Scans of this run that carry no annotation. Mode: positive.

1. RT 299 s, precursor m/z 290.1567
peak	m/z	Relative intensity
1	107.049	0.02
2	139.055	0.06
3	145.010	0.02
4	148.055	0.02
5	161.065	0.04
6	163.028	0.03
7	163.159	0.02
8	171.138	0.16
9	172.141	0.04
10	174.076	0.02
11	177.178	0.02
12	181.038	0.03
13	183.079	0.04
14	188.955	0.02
15	189.046	0.04
16	196.089	0.02
17	205.090	0.03
18	218.100	0.03
19	219.108	0.02
20	227.100	0.09
21	228.113	0.03
22	228.237	0.02
23	233.067	0.07
24	237.010	0.02
25	251.081	0.07
26	263.026	0.02
27	277.096	0.11
28	290.158	1.00

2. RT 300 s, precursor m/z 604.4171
peak	m/z	Relative intensity
1	89.060	0.05
2	133.085	0.07
3	171.138	1.00
4	172.142	0.12
5	177.111	0.03
6	303.218	0.01
7	463.252	0.03
8	585.385	0.17
9	586.388	0.05
10	587.391	0.01
11	602.411	0.54
12	604.417	0.04

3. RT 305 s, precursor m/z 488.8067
peak	m/z	Relative intensity
1	81.073	0.04
2	83.047	0.04
3	89.062	0.14
4	121.100	0.07
5	128.118	0.04
6	133.085	0.09
7	139.051	0.04
8	155.106	0.05
9	171.137	1.00
10	172.140	0.10
11	188.100	0.04
12	193.046	0.05
13	210.122	0.04
14	232.126	0.04
15	240.113	0.05
16	243.169	0.04
17	254.150	0.05
18	258.993	0.06
19	273.162	0.04
20	295.173	0.04
21	296.195	0.05
22	306.150	0.07
23	397.252	0.04
24	429.256	0.05
25	431.772	0.04
26	445.098	0.04
27	480.784	0.06
28	481.306	0.05

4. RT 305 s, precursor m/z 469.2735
peak	m/z	Relative intensity
1	87.043	0.03
2	89.059	0.15
3	124.080	0.02
4	133.082	0.07
5	134.090	0.07
6	135.115	0.03
7	136.110	0.03
8	143.032	0.04
9	171.137	1.00
10	172.141	0.16
11	173.134	0.05
12	174.069	0.03
13	177.110	0.05
14	199.171	0.04
15	225.010	0.03
16	231.178	0.04
17	251.156	0.03
18	347.183	0.05
19	351.216	0.04
20	355.133	0.03
21	370.154	0.02
22	408.225	0.04
23	458.278	0.05
24	458.804	0.03
25	466.253	0.03
26	467.227	0.14
27	467.756	0.03
28	469.268	0.65

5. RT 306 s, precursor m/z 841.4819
peak	m/z	Relative intensity
1	104.046	0.03
2	163.096	0.04
3	163.146	0.03
4	171.135	0.03
5	181.082	0.03
6	199.133	0.05
7	208.116	0.03
8	310.153	0.03
9	319.204	0.03
10	340.216	0.03
11	351.043	0.03
12	435.200	0.03
13	444.716	0.06
14	445.235	0.03
15	481.225	0.04
16	545.349	0.03
17	554.317	0.04
18	572.277	0.03
19	602.271	0.03
20	655.397	0.04
21	698.384	0.04
22	746.167	0.03
23	763.521	0.03
24	809.859	0.03
25	827.316	0.03
26	837.531	0.04
27	839.564	0.04
28	841.479	1.00

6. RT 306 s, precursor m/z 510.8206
peak	m/z	Relative intensity
1	121.080	0.05
2	133.083	0.11
3	145.102	0.05
4	165.087	0.07
5	171.138	1.00
6	172.139	0.14
7	173.080	0.05
8	177.109	0.11
9	187.113	0.04
10	199.139	0.04
11	210.119	0.05
12	217.188	0.04
13	243.285	0.04
14	263.116	0.05
15	327.197	0.06
16	329.181	0.04
17	332.184	0.05
18	413.210	0.04
19	430.149	0.06
20	449.204	0.07
21	463.138	0.04
22	484.976	0.05
23	491.050	0.05
24	500.327	0.05
25	502.256	0.04
26	509.215	0.07
27	509.242	0.12
28	510.820	0.07

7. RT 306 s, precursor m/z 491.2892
peak	m/z	Relative intensity
1	87.042	0.05
2	88.076	0.05
3	89.059	0.17
4	102.066	0.05
5	109.101	0.04
6	117.089	0.05
7	166.092	0.07
8	171.137	1.00
9	193.042	0.04
10	199.130	0.12
11	199.167	0.09
12	215.128	0.05
13	221.136	0.06
14	382.159	0.05
15	395.238	0.07
16	426.148	0.07
17	444.162	0.06
18	448.201	0.06
19	458.150	0.04
20	472.465	0.05
21	473.147	0.09
22	480.817	0.07
23	481.273	0.05
24	481.307	0.04
25	481.804	0.06
26	488.236	0.04
27	488.755	0.05
28	491.287	0.73

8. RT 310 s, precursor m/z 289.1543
peak	m/z	Relative intensity
1	84.958	0.10
2	116.074	0.12
3	120.104	0.10
4	122.083	0.11
5	125.021	0.07
6	166.098	0.06
7	214.146	0.05
8	227.204	0.08
9	230.213	0.10
10	289.153	1.00

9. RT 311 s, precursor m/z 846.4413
peak	m/z	Relative intensity
1	119.086	0.60
2	120.089	0.09
3	131.083	0.06
4	135.079	0.27
5	145.063	0.03
6	171.139	0.04
7	264.267	0.05
8	267.209	0.04
9	281.139	0.17
10	365.161	0.04
11	369.142	0.06
12	415.210	1.00
13	416.154	0.04
14	416.219	0.21
15	417.216	0.11
16	432.237	0.35
17	433.235	0.16
18	437.194	0.40
19	438.200	0.06
20	481.259	0.04
21	502.100	0.04
22	507.297	0.04
23	561.114	0.04
24	767.479	0.03
25	779.839	0.04
26	837.444	0.05
27	842.573	0.04
28	842.970	0.03

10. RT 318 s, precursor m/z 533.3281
peak	m/z	Relative intensity
1	120.068	0.07
2	123.934	0.08
3	127.083	0.05
4	167.092	0.05
5	171.128	0.06
6	177.111	0.07
7	213.169	0.07
8	215.173	0.06
9	227.200	0.07
10	231.168	0.11
11	234.069	0.06
12	271.132	0.06
13	273.024	0.06
14	283.082	0.06
15	291.197	0.09
16	335.212	0.09
17	351.212	0.06
18	391.194	0.10
19	415.112	0.06
20	415.226	0.15
21	427.228	0.06
22	487.165	0.06
23	491.164	0.09
24	515.374	0.07
25	517.241	0.06
26	531.201	0.06
27	531.351	0.11
28	533.330	1.00

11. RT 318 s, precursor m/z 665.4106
peak	m/z	Relative intensity
1	131.084	0.04
2	135.121	0.04
3	149.095	0.04
4	171.117	0.04
5	173.013	0.04
6	185.158	0.09
7	188.107	0.05
8	189.124	0.04
9	191.156	0.04
10	217.992	0.04
11	233.148	0.04
12	267.232	0.04
13	305.243	0.03
14	322.241	0.04
15	335.172	0.11
16	357.149	0.35
17	375.171	0.04
18	405.175	0.04
19	419.262	0.04
20	481.194	0.03
21	644.437	0.04
22	647.439	0.04
23	652.329	0.04
24	662.367	0.04
25	662.417	0.15
26	663.344	0.05
27	663.424	0.17
28	665.405	1.00

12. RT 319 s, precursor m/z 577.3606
peak	m/z	Relative intensity
1	116.994	0.04
2	117.068	0.06
3	133.100	0.04
4	134.095	0.06
5	155.145	0.07
6	170.128	0.08
7	185.131	0.05
8	187.032	0.04
9	201.154	0.09
10	214.067	0.06
11	245.191	0.04
12	257.170	0.04
13	267.169	0.05
14	289.150	0.05
15	322.210	0.06
16	340.258	0.05
17	523.249	0.05
18	529.340	0.09
19	539.329	0.05
20	543.535	0.07
21	549.988	0.05
22	557.250	0.06
23	558.665	0.05
24	571.277	0.06
25	574.327	0.04
26	575.345	0.06
27	575.382	0.21
28	577.356	1.00

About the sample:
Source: Homo sapiens
MS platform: maXis impact HD
Run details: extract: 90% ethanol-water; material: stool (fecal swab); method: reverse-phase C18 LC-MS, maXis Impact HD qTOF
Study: American Gut Phase 1 - Metabolomics
Repository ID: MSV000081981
